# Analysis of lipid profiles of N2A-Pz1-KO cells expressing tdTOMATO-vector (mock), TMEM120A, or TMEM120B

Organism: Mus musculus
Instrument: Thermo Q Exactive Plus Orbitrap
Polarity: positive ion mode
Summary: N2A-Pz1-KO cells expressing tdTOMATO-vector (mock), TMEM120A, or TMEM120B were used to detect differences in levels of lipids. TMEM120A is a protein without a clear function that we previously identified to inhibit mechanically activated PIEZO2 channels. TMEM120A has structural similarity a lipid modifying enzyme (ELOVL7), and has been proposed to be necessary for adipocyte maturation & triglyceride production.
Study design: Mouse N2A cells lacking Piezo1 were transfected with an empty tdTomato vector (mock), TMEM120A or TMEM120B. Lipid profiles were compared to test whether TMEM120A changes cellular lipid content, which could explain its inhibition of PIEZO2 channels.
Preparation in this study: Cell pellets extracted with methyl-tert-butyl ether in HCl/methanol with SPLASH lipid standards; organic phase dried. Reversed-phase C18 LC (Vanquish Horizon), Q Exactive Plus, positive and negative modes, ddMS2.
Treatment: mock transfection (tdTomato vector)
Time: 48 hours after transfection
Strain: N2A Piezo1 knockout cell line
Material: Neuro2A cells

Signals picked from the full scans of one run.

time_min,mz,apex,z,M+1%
8.54,492.3074,1.8e5,-,-
8.54,551.2798,9.1e4,-,-
8.55,361.3644,2.3e5,-,-
8.55,344.2246,2.3e5,1,18
8.55,343.1897,2.3e5,1,27
8.55,389.1107,2.0e5,-,-
8.55,349.1801,9.1e4,-,-
8.55,393.3079,8.5e4,-,-
8.56,510.2818,8.8e4,1,51
8.58,336.2736,1.3e5,-,-
8.58,582.2479,8.7e4,-,-
8.58,557.2865,7.2e4,-,-
8.59,550.2762,2.0e5,-,-
8.59,332.3152,1.9e5,-,-
8.59,444.3313,1.9e5,-,-
8.59,766.5294,1.3e5,1,46
8.59,600.4669,1.0e5,-,-
8.59,419.3151,9.6e4,-,-
8.59,325.2195,7.5e4,-,-
8.60,310.2344,1.1e5,-,-
8.60,820.5974,9.2e4,1,57
8.60,647.3178,7.9e4,-,-
8.60,429.2238,7.4e4,-,-
8.60,492.2959,7.2e4,-,-
8.65,556.4410,2.0e5,-,-
8.65,722.5034,1.8e5,-,-
8.65,319.2234,1.9e5,-,-
8.65,443.3554,1.6e5,-,-
8.65,344.2789,7.4e4,-,-
8.66,776.5713,1.8e5,1,49
8.67,573.3018,6.7e5,1,22
8.67,555.2919,4.2e5,1,31
8.67,678.4773,2.3e5,1,45
8.67,594.2791,9.4e4,-,-
8.67,302.3046,7.6e4,-,-
8.68,543.3266,1.5e5,1,20
8.68,595.2839,1.2e5,-,-
8.68,576.2922,7.5e4,-,-
8.70,442.3519,5.6e5,-,-
8.70,363.2884,2.7e5,1,26
